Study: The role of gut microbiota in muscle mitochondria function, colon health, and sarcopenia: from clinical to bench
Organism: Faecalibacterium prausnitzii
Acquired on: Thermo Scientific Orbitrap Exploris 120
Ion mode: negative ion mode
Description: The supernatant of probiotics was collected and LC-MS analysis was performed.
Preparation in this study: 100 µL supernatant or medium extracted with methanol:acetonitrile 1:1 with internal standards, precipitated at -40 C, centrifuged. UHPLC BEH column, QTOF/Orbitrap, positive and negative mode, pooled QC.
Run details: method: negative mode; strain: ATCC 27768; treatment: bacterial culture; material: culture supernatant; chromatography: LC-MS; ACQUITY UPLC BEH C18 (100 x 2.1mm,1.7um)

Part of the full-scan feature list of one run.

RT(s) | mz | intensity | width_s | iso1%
158 | 290.1 | 3.6e6 | 3 | -
158 | 431.3 | 3.1e6 | 5 | -
159 | 201.1 | 9.4e7 | 3 | 8
159 | 362.1 | 3.2e6 | 4 | 22
160 | 203.1 | 1.9e8 | 3 | 12
160 | 173.1 | 1.3e7 | 3 | 9
160 | 407.2 | 7.9e6 | 3 | -
160 | 375.2 | 4.3e6 | 2 | 20
160 | 389.2 | 3.3e6 | 3 | -
160 | 215.1 | 2.9e6 | 5 | -
160 | 193.1 | 2.9e6 | 5 | -
160 | 130.1 | 6.8e8 | 3 | 7
160 | 217.1 | 2.9e8 | 3 | 9
160 | 187.1 | 1.6e8 | 5 | 8
160 | 494.3 | 9.1e7 | 3 | 25
160 | 281.1 | 2.3e7 | 3 | 14
160 | 213.1 | 9.6e6 | 3 | -
160 | 343.2 | 5.0e6 | 6 | -
160 | 324.2 | 4.4e6 | 3 | -
160 | 158.1 | 3.3e6 | 3 | -
160 | 531.3 | 2.9e6 | 3 | 24
161 | 221.1 | 2.5e7 | 3 | -
161 | 298.1 | 1.7e7 | 5 | 13
161 | 516.3 | 1.5e7 | 3 | 23
161 | 435.2 | 9.5e6 | 3 | 21
161 | 292.1 | 8.3e6 | 3 | -
161 | 357.2 | 4.6e6 | 4 | -
161 | 259.1 | 3.7e6 | 3 | -
161 | 482.3 | 3.6e6 | 3 | -
161 | 116.1 | 3.6e6 | 3 | -
162 | 560.3 | 4.3e7 | 4 | 32
162 | 332.2 | 1.6e7 | 3 | 16
162 | 401.2 | 4.3e6 | 4 | -
162 | 75.0 | 3.5e6 | 8 | -
163 | 225.1 | 4.4e7 | 3 | 12
163 | 227.1 | 2.9e7 | 3 | -
163 | 219.1 | 2.7e7 | 3 | -
163 | 328.1 | 2.4e7 | 4 | 14
163 | 687.4 | 9.9e6 | 6 | 39
164 | 119.0 | 4.5e7 | 5 | 5
164 | 160.1 | 5.2e6 | 5 | -
164 | 247.1 | 4.6e6 | 3 | -
165 | 278.1 | 2.9e6 | 3 | -
166 | 227.1 | 3.8e7 | 3 | 11
166 | 302.2 | 6.8e6 | 3 | 13
167 | 130.1 | 3.5e8 | 3 | 6
167 | 217.1 | 1.7e8 | 3 | 11
167 | 395.2 | 3.5e7 | 3 | 17
167 | 173.1 | 1.4e7 | 3 | -
167 | 201.1 | 1.2e7 | 3 | 9
167 | 298.1 | 1.0e7 | 3 | 13
167 | 435.2 | 7.2e6 | 3 | 35
167 | 310.2 | 6.5e6 | 3 | 15
167 | 551.3 | 3.3e6 | 6 | 25
167 | 528.3 | 3.3e7 | 5 | 31
168 | 211.1 | 1.8e7 | 3 | 10
168 | 277.1 | 3.5e6 | 7 | -
168 | 114.0 | 3.0e6 | 3 | -
169 | 146.0 | 7.5e6 | 4 | -
169 | 349.1 | 4.5e6 | 3 | 15
171 | 328.2 | 1.1e8 | 3 | 16
171 | 650.4 | 4.4e7 | 3 | 35
171 | 235.1 | 1.6e7 | 3 | 8
171 | 231.1 | 1.5e7 | 3 | 12
171 | 657.3 | 1.0e7 | 3 | 31
171 | 179.1 | 1.0e7 | 13 | -
171 | 251.1 | 4.8e6 | 3 | 15
171 | 148.0 | 9.1e7 | 3 | 5
171 | 187.1 | 7.6e7 | 3 | 9
171 | 318.2 | 1.5e7 | 4 | 14
171 | 284.1 | 1.4e7 | 3 | 14
171 | 305.0 | 9.1e6 | 3 | 10
171 | 803.4 | 5.7e6 | 4 | 45
171 | 237.1 | 5.1e6 | 3 | 14
171 | 634.2 | 3.3e6 | 3 | -
171 | 613.3 | 3.3e6 | 3 | 34
172 | 516.3 | 3.2e6 | 5 | -
173 | 457.2 | 1.3e7 | 3 | 22
173 | 369.2 | 5.1e6 | 3 | -
174 | 211.1 | 4.6e6 | 3 | -
174 | 440.3 | 2.8e6 | 5 | -
175 | 173.1 | 3.6e7 | 3 | 7
175 | 1098.6 | 3.4e6 | 3 | 68
175 | 267.1 | 3.3e6 | 3 | 12
175 | 213.1 | 1.8e7 | 3 | 11
175 | 274.1 | 3.1e6 | 3 | 13
176 | 288.2 | 7.0e6 | 5 | 14
176 | 181.1 | 3.6e6 | 5 | -
176 | 393.2 | 3.2e6 | 5 | 18
177 | 258.1 | 5.1e7 | 5 | 11
177 | 204.1 | 8.6e6 | 3 | -
177 | 157.0 | 6.5e6 | 3 | -
177 | 383.2 | 3.1e6 | 3 | 19
177 | 443.2 | 2.1e7 | 3 | -
177 | 160.1 | 1.1e7 | 3 | -
177 | 261.1 | 6.3e6 | 3 | 11
177 | 355.2 | 3.0e6 | 3 | -
178 | 429.2 | 3.3e6 | 3 | 17
178 | 124.0 | 2.9e6 | 3 | -
179 | 225.1 | 9.9e6 | 4 | 19
